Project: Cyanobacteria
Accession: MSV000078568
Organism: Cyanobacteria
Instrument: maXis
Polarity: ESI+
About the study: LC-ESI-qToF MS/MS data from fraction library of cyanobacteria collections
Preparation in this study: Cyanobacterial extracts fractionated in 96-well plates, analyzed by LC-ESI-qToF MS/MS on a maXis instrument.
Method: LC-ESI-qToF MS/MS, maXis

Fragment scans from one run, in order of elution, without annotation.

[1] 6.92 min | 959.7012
[(344.6560,215)|(519.2097,500)|(625.3438,215)|(655.3537,373)|(673.3474,291)|(689.2870,310)|(690.2905,262)|(745.3623,999)|(746.3662,243)|(941.5333,288)]

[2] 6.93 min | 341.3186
[(128.0621,604)|(180.0896,518)|(211.1135,506)|(224.9084,531)|(250.0747,728)|(299.1012,555)|(300.7276,753)|(301.1004,555)|(339.1849,604)|(339.2535,999)]

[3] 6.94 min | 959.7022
[(257.0641,248)|(347.0975,177)|(519.2085,300)|(625.3555,159)|(673.3347,213)|(745.3624,999)|(746.3615,656)|(805.4135,166)|(817.4300,172)|(941.5473,195)]

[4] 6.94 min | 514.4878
[(104.1078,421)|(210.9574,231)|(236.1474,999)|(237.1446,379)|(253.1899,305)|(276.7804,250)|(388.7127,259)|(477.2710,254)|(496.3889,314)|(498.2933,273)]

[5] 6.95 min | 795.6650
[(239.2382,772)|(313.2660,893)|(323.0199,848)|(373.1599,833)|(475.8036,803)|(563.3289,787)|(614.0623,893)|(754.0742,772)|(793.4557,984)|(793.5087,999)]

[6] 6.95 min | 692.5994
[(139.0772,697)|(148.0960,789)|(161.0587,683)|(258.2619,683)|(262.2229,999)|(269.1863,644)|(327.2392,736)|(397.2286,683)|(508.3112,841)|(675.4642,894)]

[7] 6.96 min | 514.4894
[(104.1073,346)|(236.1507,999)|(237.1683,272)|(386.1747,210)|(402.2212,218)|(438.1715,253)|(454.2606,202)|(495.2797,253)|(497.2986,299)|(512.2976,385)]

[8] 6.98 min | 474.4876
[(117.0551,796)|(124.1163,859)|(310.2213,843)|(428.7512,999)|(429.2705,827)|(435.2275,890)|(437.8092,905)|(454.0952,999)|(458.3239,859)|(465.3152,812)]

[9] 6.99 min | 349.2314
[(109.1027,283)|(178.0793,253)|(252.2252,365)|(261.1456,313)|(270.3155,665)|(286.1001,283)|(319.1764,317)|(332.2912,502)|(333.2796,999)|(334.2806,352)]

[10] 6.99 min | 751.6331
[(137.0735,863)|(183.0012,999)|(185.0364,847)|(242.0171,931)|(278.1925,999)|(318.2137,863)|(409.3438,847)|(497.3399,965)|(511.4025,847)|(540.2500,982)]

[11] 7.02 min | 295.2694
[(160.1335,626)|(179.9989,468)|(222.0854,420)|(226.9524,420)|(232.9271,642)|(233.2229,436)|(240.1995,468)|(251.2025,515)|(257.1025,507)|(293.2421,999)]

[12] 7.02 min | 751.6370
[(189.0038,872)|(324.1941,982)|(335.1987,856)|(371.2237,856)|(413.2704,904)|(685.8350,951)|(705.3566,951)|(717.3862,856)|(747.4252,999)|(749.4968,982)]

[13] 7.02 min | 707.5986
[(125.0069,670)|(162.1084,711)|(226.9611,739)|(227.1220,766)|(396.3132,670)|(425.2811,711)|(460.3968,848)|(481.3276,725)|(508.7557,999)|(687.8635,684)]

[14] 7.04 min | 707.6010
[(124.0831,540)|(184.0707,999)|(283.0992,585)|(339.2876,563)|(465.2381,574)|(639.8440,540)|(668.9782,574)|(697.6989,597)|(704.5129,758)|(705.4550,689)]

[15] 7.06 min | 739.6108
[(235.2094,640)|(321.1714,524)|(325.2345,621)|(519.8017,543)|(559.4357,863)|(560.4359,611)|(720.4605,524)|(724.5467,514)|(736.5247,999)|(737.9097,524)]

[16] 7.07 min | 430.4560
[(144.0456,117)|(203.9219,117)|(209.1894,105)|(268.1425,103)|(302.1853,97)|(311.2949,999)|(312.2976,396)|(347.6989,111)|(427.7504,109)|(428.7757,97)]

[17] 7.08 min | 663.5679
[(136.0549,666)|(207.1797,716)|(311.1892,617)|(317.0609,679)|(469.3282,778)|(576.8303,592)|(605.2725,654)|(645.4619,629)|(661.2518,876)|(661.3467,999)]

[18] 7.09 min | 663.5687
[(137.0942,459)|(184.0737,999)|(332.7653,443)|(337.1279,443)|(408.2045,483)|(455.3418,475)|(479.7606,556)|(549.3563,580)|(610.1130,451)|(661.2703,508)]

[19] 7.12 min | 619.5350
[(184.0789,999)|(236.1515,383)|(272.1187,383)|(343.1237,375)|(366.2075,375)|(426.2775,375)|(461.7925,413)|(530.4194,375)|(616.4338,541)|(616.4904,563)]

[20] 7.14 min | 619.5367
[(125.0621,601)|(238.1553,592)|(280.1131,698)|(453.3139,553)|(539.8088,630)|(599.4692,572)|(614.4826,592)|(616.3799,766)|(616.4508,766)|(617.4420,999)]

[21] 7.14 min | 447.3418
[(98.9837,895)|(104.1083,999)|(149.0244,912)|(186.0576,827)|(235.1983,775)|(267.7086,827)|(313.2740,844)|(351.2205,947)|(420.2107,895)|(445.2878,775)]

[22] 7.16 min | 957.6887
[(184.0763,358)|(219.0468,427)|(491.2845,318)|(519.2019,491)|(591.2307,294)|(673.3397,294)|(743.3448,999)|(744.3488,882)|(829.4155,362)|(955.6311,330)]

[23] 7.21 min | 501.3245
[(226.9485,135)|(321.1841,301)|(353.2136,158)|(381.2021,418)|(413.2278,233)|(414.2278,190)|(441.2255,999)|(442.2266,239)|(499.2977,144)|(499.3422,146)]

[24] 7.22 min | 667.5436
[(226.9537,842)|(374.2516,999)|(389.2497,638)|(523.0767,650)|(583.3242,758)|(594.1329,686)|(627.2968,674)|(664.4727,854)|(664.5325,650)|(665.5129,854)]

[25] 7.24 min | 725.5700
[(215.0809,407)|(258.1241,420)|(354.2295,400)|(428.2935,365)|(453.4038,413)|(454.3152,351)|(542.4019,393)|(569.8074,372)|(722.4861,351)|(723.4461,999)]

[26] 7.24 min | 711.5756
[(313.2810,322)|(372.3297,395)|(487.2602,422)|(517.3270,328)|(630.4207,328)|(690.3488,389)|(707.4932,804)|(708.5010,999)|(709.3763,516)|(709.4801,623)]

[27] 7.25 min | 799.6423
[(233.0736,603)|(311.7193,656)|(461.2332,843)|(511.2886,770)|(567.4302,656)|(624.4299,614)|(796.3905,583)|(796.5673,676)|(797.4780,999)|(797.6263,676)]

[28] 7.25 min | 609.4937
[(141.0526,945)|(225.1469,999)|(247.2692,927)|(378.1382,981)|(380.1063,999)|(424.2224,999)|(448.2285,927)|(551.2331,999)|(552.2707,927)|(595.3519,945)]

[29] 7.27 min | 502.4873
[(158.1050,128)|(236.1478,999)|(237.1546,309)|(241.1900,136)|(328.1220,136)|(381.2011,141)|(416.6987,173)|(441.2181,216)|(494.7686,138)|(500.4339,153)]

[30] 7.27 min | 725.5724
[(143.1234,47)|(372.2938,67)|(376.3193,999)|(377.3210,154)|(486.7155,45)|(683.4158,49)|(699.3647,45)|(701.4078,47)|(722.4361,53)|(723.5469,58)]

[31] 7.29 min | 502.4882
[(104.9751,91)|(144.1033,204)|(171.0650,95)|(236.1493,999)|(237.1525,220)|(403.0789,95)|(439.7006,108)|(441.2248,108)|(484.3940,122)|(494.1755,104)]

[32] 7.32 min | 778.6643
[(201.1128,65)|(281.1418,59)|(345.1555,59)|(365.1917,91)|(376.3182,779)|(377.3196,318)|(425.2156,999)|(426.2166,208)|(471.2209,82)|(595.3544,60)]

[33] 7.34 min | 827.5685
[(156.1099,54)|(184.0737,139)|(236.1458,70)|(355.7292,59)|(365.1945,54)|(425.2136,999)|(426.2184,326)|(823.4583,60)|(824.4348,62)|(827.5718,55)]

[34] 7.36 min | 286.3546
[(111.0083,162)|(113.1358,146)|(144.1034,164)|(209.1546,138)|(231.1001,148)|(242.1705,132)|(253.7534,140)|(268.3008,209)|(270.0223,138)|(284.3311,999)]

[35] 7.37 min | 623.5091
[(135.0795,583)|(165.0551,707)|(184.0710,999)|(257.0860,614)|(263.1609,656)|(351.6948,541)|(380.3079,541)|(545.4019,749)|(604.7922,593)|(621.3693,583)]

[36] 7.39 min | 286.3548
[(87.0163,122)|(125.0891,122)|(141.1214,190)|(206.1985,148)|(220.9353,155)|(252.7466,116)|(268.2984,207)|(269.2318,116)|(284.2910,131)|(284.3304,999)]

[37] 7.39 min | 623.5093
[(184.0699,753)|(313.2741,722)|(324.1328,707)|(326.2282,769)|(353.7354,722)|(382.2664,799)|(425.2724,922)|(542.6941,707)|(545.4098,999)|(621.4307,722)]

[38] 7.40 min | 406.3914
[(174.8859,597)|(187.0881,719)|(293.1758,633)|(307.1497,706)|(318.0963,621)|(348.1999,719)|(353.7018,719)|(366.2348,719)|(385.2600,999)|(404.2426,670)]

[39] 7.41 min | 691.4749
[(321.6519,917)|(349.1887,802)|(357.1647,786)|(400.2267,802)|(538.7574,999)|(545.3402,868)|(548.3461,900)|(617.4596,818)|(688.2910,884)|(689.5162,917)]

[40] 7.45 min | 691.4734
[(201.1188,653)|(273.1248,680)|(301.1765,680)|(306.2322,626)|(310.2321,666)|(339.2767,666)|(356.2252,666)|(473.2249,746)|(514.3723,666)|(688.5056,999)]

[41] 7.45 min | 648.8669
[(184.0762,275)|(345.1480,128)|(407.2532,215)|(424.2887,132)|(525.5016,132)|(567.4502,223)|(618.3647,130)|(646.4439,175)|(647.3398,999)|(648.8751,137)]

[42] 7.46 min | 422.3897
[(221.1745,285)|(222.1801,479)|(223.1810,115)|(236.1622,137)|(262.1779,302)|(263.1798,146)|(374.3024,999)|(375.3082,226)|(376.3190,496)|(377.3145,188)]

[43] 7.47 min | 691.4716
[(162.0831,653)|(221.9758,628)|(244.1195,640)|(281.1741,628)|(295.0475,705)|(327.1350,640)|(361.2451,781)|(388.7522,692)|(506.1649,743)|(611.4638,999)]

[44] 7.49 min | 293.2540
[(138.1310,431)|(142.1257,360)|(158.1129,344)|(160.1315,999)|(163.1413,392)|(223.1246,479)|(249.1789,375)|(277.2145,423)|(291.2253,400)|(293.2545,415)]

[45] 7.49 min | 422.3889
[(221.1738,60)|(262.1773,999)|(263.1799,131)|(276.2083,56)|(363.1652,49)|(374.3061,101)|(375.3075,135)|(376.3172,118)|(377.3121,55)|(392.3073,57)]

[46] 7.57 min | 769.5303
[(169.0347,760)|(228.7454,887)|(236.1473,999)|(249.1818,985)|(345.6893,774)|(393.3145,900)|(435.2549,802)|(528.3559,760)|(595.3477,774)|(753.5253,943)]

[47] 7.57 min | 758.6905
[(262.1781,511)|(263.1812,73)|(374.3030,40)|(392.3134,999)|(393.3173,214)|(394.3207,34)]

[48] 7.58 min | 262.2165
[(102.8685,718)|(136.0698,701)|(159.9254,806)|(159.9958,701)|(222.0215,824)|(223.1912,946)|(224.1792,999)|(226.9915,736)|(233.1786,701)|(260.2980,771)]

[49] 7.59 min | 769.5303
[(111.0826,472)|(148.0848,457)|(219.1225,643)|(223.2091,457)|(253.1092,488)|(262.1841,496)|(380.1790,457)|(446.3436,620)|(765.5393,914)|(766.5444,999)]

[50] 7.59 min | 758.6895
[(262.1779,515)|(263.1823,49)|(374.3018,40)|(392.3134,999)|(393.3150,175)]

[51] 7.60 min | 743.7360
[(120.0870,47)|(262.1768,104)|(263.1783,35)|(374.3029,999)|(375.3047,246)|(376.3147,95)|(377.3219,34)|(392.3122,181)|(393.3119,53)|(690.5630,35)]

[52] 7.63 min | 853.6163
[(184.0752,552)|(242.0205,542)|(250.0193,599)|(493.2329,561)|(693.2263,542)|(849.5795,571)|(850.5968,571)|(850.9764,704)|(851.4694,999)|(851.6120,770)]

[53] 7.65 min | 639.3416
[(474.3793,173)|(493.2195,438)|(494.2282,253)|(503.2067,288)|(524.2455,175)|(537.2125,248)|(552.2342,999)|(553.2420,606)|(554.2454,188)|(636.4549,163)]

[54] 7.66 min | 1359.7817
[(424.0984,565)|(429.2896,644)|(439.8793,618)|(481.1469,578)|(653.2736,999)|(700.8282,552)|(1218.7815,565)|(1255.5409,552)|(1296.2123,671)|(1333.9862,552)]

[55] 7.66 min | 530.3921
[(128.9515,713)|(186.9778,956)|(236.1491,999)|(253.1123,799)|(351.6564,870)|(398.1833,756)|(429.2154,756)|(434.2510,756)|(497.3250,785)|(519.8228,727)]

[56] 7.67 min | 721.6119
[(374.3031,999)|(375.3063,118)]

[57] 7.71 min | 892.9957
[(155.0692,768)|(184.0734,999)|(244.0186,712)|(367.1378,694)|(453.1677,601)|(471.1725,879)|(589.1913,639)|(713.2786,564)|(840.3467,768)|(889.3478,731)]

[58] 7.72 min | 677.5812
[(188.1006,170)|(232.9146,157)|(268.0566,177)|(305.1696,238)|(327.1551,209)|(374.2995,999)|(375.3085,360)|(480.7417,164)|(574.3572,161)|(587.9559,170)]

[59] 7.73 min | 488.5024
[(282.0974,247)|(312.1398,252)|(343.1821,341)|(347.4008,247)|(411.7896,294)|(481.2475,369)|(486.1125,462)|(486.2858,999)|(486.7836,555)|(486.9257,271)]

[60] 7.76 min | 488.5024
[(133.1012,143)|(140.0677,131)|(272.1373,133)|(333.7521,138)|(392.3257,133)|(437.7659,159)|(464.3183,136)|(468.6631,136)|(486.2883,999)|(486.7849,385)]

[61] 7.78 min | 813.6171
[(243.0822,659)|(357.1568,743)|(445.1751,604)|(473.1931,749)|(599.2996,548)|(809.5610,673)|(810.5612,999)|(811.4705,555)|(811.5270,721)|(811.5734,853)]

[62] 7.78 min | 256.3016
[(129.9432,863)|(169.1176,627)|(171.0145,830)|(204.7738,644)|(211.1264,779)|(213.9256,999)|(224.7666,627)|(237.9489,745)|(254.2787,881)|(256.3001,932)]

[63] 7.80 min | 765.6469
[(139.0383,444)|(149.1376,572)|(185.0809,427)|(323.2347,495)|(392.3144,999)|(452.6916,461)|(480.7022,452)|(579.2982,435)|(596.7112,444)|(748.5630,444)]

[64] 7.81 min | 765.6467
[(184.0739,844)|(226.9496,844)|(243.1738,533)|(274.1635,873)|(286.1559,582)|(392.3088,999)|(675.4349,592)|(678.8953,563)|(762.4689,553)|(763.4493,650)]

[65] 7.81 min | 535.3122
[(263.2471,294)|(278.2472,310)|(318.0810,333)|(463.2457,418)|(476.2217,327)|(477.2220,327)|(482.3004,350)|(507.2422,999)|(508.2355,813)|(533.3372,384)]

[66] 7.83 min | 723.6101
[(143.0889,123)|(343.2958,172)|(347.2603,123)|(374.3086,190)|(425.3579,129)|(479.3336,145)|(487.4156,123)|(561.4515,999)|(562.4559,283)|(721.5067,708)]

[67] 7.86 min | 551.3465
[(266.0388,273)|(461.2341,438)|(495.2626,269)|(523.2697,337)|(533.2487,999)|(549.3100,247)|(549.3724,255)|(549.4391,325)|(549.4911,262)|(551.3489,782)]

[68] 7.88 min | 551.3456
[(134.1021,439)|(197.1138,385)|(266.0420,581)|(460.2191,526)|(463.2042,689)|(507.7999,365)|(522.2203,500)|(523.2733,871)|(524.2751,486)|(533.2590,999)]

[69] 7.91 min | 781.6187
[(184.0672,311)|(368.8721,208)|(435.3661,201)|(474.3789,315)|(509.2816,362)|(511.2828,999)|(553.8835,222)|(750.5909,244)|(762.5311,201)|(779.4919,659)]

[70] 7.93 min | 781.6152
[(184.0763,285)|(236.1509,236)|(374.3006,224)|(390.2662,200)|(511.2906,427)|(512.2909,406)|(601.4506,212)|(766.5500,218)|(778.5377,270)|(779.4974,999)]

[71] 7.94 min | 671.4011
[(487.2070,526)|(579.2610,999)|(597.2718,575)|(598.2747,494)|(599.2791,430)|(607.2495,548)|(608.2565,526)|(625.2683,532)|(653.2932,564)|(668.5105,521)]

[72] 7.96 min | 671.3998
[(475.3756,507)|(523.2419,575)|(569.2652,500)|(579.2664,598)|(580.2590,598)|(596.2711,545)|(607.2527,598)|(608.2538,522)|(653.2977,999)|(668.4688,545)]

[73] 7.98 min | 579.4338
[(109.0628,525)|(109.1002,558)|(309.2415,895)|(310.2455,636)|(389.2248,532)|(543.3354,584)|(561.3427,778)|(562.3478,772)|(565.3447,564)|(577.4460,999)]

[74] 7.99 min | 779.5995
[(391.3121,599)|(425.2176,483)|(474.3764,799)|(486.3450,516)|(511.2819,999)|(512.2983,549)|(619.7005,474)|(692.4580,508)|(776.5272,558)|(777.3314,616)]

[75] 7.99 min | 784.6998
[(439.3941,106)|(457.8581,83)|(470.3422,90)|(524.3432,68)|(651.4213,72)|(732.5748,123)|(780.5646,98)|(781.4337,999)|(782.4402,643)|(782.5150,156)]

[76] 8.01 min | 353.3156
[(111.1193,216)|(135.1188,203)|(149.0952,220)|(149.1341,381)|(212.2099,216)|(249.1444,466)|(305.2870,216)|(335.2937,999)|(336.3035,444)|(351.2469,428)]

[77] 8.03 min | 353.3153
[(191.1463,265)|(198.1445,265)|(210.1820,294)|(211.1875,415)|(249.1410,309)|(311.1590,270)|(333.2357,401)|(335.2967,999)|(336.2989,820)|(351.2584,376)]

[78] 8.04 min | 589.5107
[(188.1009,916)|(201.1302,949)|(203.1161,866)|(352.6827,949)|(377.9818,900)|(398.2505,949)|(423.2995,866)|(448.2990,933)|(555.8861,949)|(557.4401,999)]

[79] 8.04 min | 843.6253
[(184.0725,999)|(316.1078,334)|(429.1716,352)|(445.1673,364)|(581.2916,346)|(583.3090,428)|(599.3015,337)|(625.3530,443)|(626.3555,334)|(795.4880,431)]

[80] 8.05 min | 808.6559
[(315.1031,266)|(357.1529,999)|(385.1109,280)|(445.1658,687)|(509.2632,205)|(581.2939,471)|(599.3027,476)|(625.3570,342)|(805.5875,424)|(806.5842,258)]

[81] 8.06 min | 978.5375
[(184.0771,602)|(367.1391,726)|(385.1542,568)|(471.1747,851)|(473.3866,556)|(487.1418,908)|(618.4664,738)|(622.7839,579)|(797.8209,624)|(883.8698,999)]

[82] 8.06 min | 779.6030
[(184.0845,353)|(223.2046,381)|(474.3789,397)|(509.2747,359)|(511.2881,999)|(512.2882,502)|(776.5118,607)|(777.3364,574)|(777.4836,530)|(777.5390,359)]

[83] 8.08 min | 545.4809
[(190.1258,705)|(226.9500,867)|(283.2657,705)|(384.2450,970)|(444.2063,720)|(466.8915,676)|(474.0126,896)|(512.0010,823)|(524.8812,793)|(543.3716,999)]

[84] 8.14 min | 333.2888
[(197.0656,614)|(251.1027,577)|(253.9802,531)|(266.1255,971)|(267.1350,596)|(292.2665,559)|(295.2226,999)|(312.1992,531)|(313.2758,632)|(331.1290,669)]

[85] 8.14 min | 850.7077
[(184.0734,999)|(236.2145,85)|(336.2248,90)|(617.4250,86)|(661.5347,107)|(720.4426,88)|(779.5027,137)|(780.4980,129)|(847.5684,113)|(848.5723,101)]

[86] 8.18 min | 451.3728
[(199.0288,350)|(201.1106,775)|(217.2045,454)|(309.2497,488)|(310.2430,368)|(435.3085,999)|(435.3772,442)|(436.3033,568)|(449.2898,390)|(449.4032,448)]

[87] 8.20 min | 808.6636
[(184.0714,245)|(357.1516,387)|(397.1446,434)|(439.3843,270)|(469.1684,999)|(529.2261,455)|(599.3036,290)|(665.3478,337)|(683.3641,401)|(805.5986,250)]

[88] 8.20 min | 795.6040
[(315.1033,132)|(357.1520,180)|(429.1649,143)|(509.2698,206)|(581.2926,999)|(582.2954,192)|(583.3009,212)|(665.3446,159)|(667.3618,250)|(793.4360,365)]

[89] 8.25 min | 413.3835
[(154.9473,327)|(157.0548,327)|(169.0241,417)|(183.0333,711)|(201.0483,361)|(263.1406,400)|(307.1531,434)|(325.1664,999)|(392.7589,395)|(411.3504,367)]

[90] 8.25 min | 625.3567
[(451.2135,999)|(465.2296,453)|(466.2317,885)|(494.2610,553)|(503.2384,608)|(523.2373,450)|(538.2529,568)|(547.2390,453)|(565.2409,822)|(566.2456,453)]

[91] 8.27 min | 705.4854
[(151.0809,929)|(226.9504,876)|(278.9355,876)|(348.0844,894)|(399.0937,841)|(466.5262,876)|(477.3152,999)|(566.7915,912)|(671.4410,876)|(675.3808,912)]

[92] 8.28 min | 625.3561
[(451.2109,638)|(465.2256,371)|(466.2314,403)|(493.2610,538)|(521.2509,385)|(537.2446,449)|(538.2549,999)|(565.2435,566)|(581.2693,373)|(623.2490,409)]

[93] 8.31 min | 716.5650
[(135.1225,818)|(156.0965,830)|(177.1130,999)|(311.2870,830)|(335.1507,844)|(336.1787,857)|(341.2543,726)|(516.2874,765)|(539.2100,922)|(714.4772,999)]

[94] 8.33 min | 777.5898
[(109.0996,448)|(184.0724,363)|(201.1110,309)|(235.2099,394)|(509.2763,999)|(510.2724,421)|(515.4066,309)|(764.5724,304)|(773.5939,287)|(774.4465,336)]

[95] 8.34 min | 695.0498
[(193.0952,573)|(241.1093,584)|(269.1956,606)|(342.6859,595)|(512.5961,674)|(571.6058,584)|(686.9936,606)|(691.9708,865)|(692.4730,999)|(693.4711,718)]

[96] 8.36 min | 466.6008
[(135.1251,799)|(171.0360,815)|(201.1155,799)|(205.1964,799)|(239.0962,845)|(300.7032,861)|(371.1909,937)|(399.2184,799)|(441.3685,799)|(449.3889,999)]

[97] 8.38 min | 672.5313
[(144.0768,331)|(184.0695,391)|(398.7263,380)|(669.2645,451)|(669.5543,597)|(669.9529,348)|(670.4534,663)|(670.5372,999)|(670.9250,907)|(670.9592,348)]

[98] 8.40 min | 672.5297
[(311.2968,221)|(489.3962,173)|(651.6549,182)|(661.4343,245)|(669.4120,296)|(669.5311,368)|(669.9612,999)|(670.4590,939)|(670.5283,311)|(670.9602,431)]

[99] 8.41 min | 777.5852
[(184.0699,513)|(233.1881,279)|(236.1434,283)|(257.1797,241)|(325.2422,291)|(373.2808,233)|(509.2723,999)|(510.2770,605)|(511.2789,230)|(775.6194,249)]

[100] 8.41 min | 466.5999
[(124.0074,700)|(172.1157,842)|(211.1224,842)|(281.1315,999)|(378.1791,642)|(401.2661,771)|(417.3110,899)|(424.1473,828)|(430.7748,814)|(441.2616,742)]
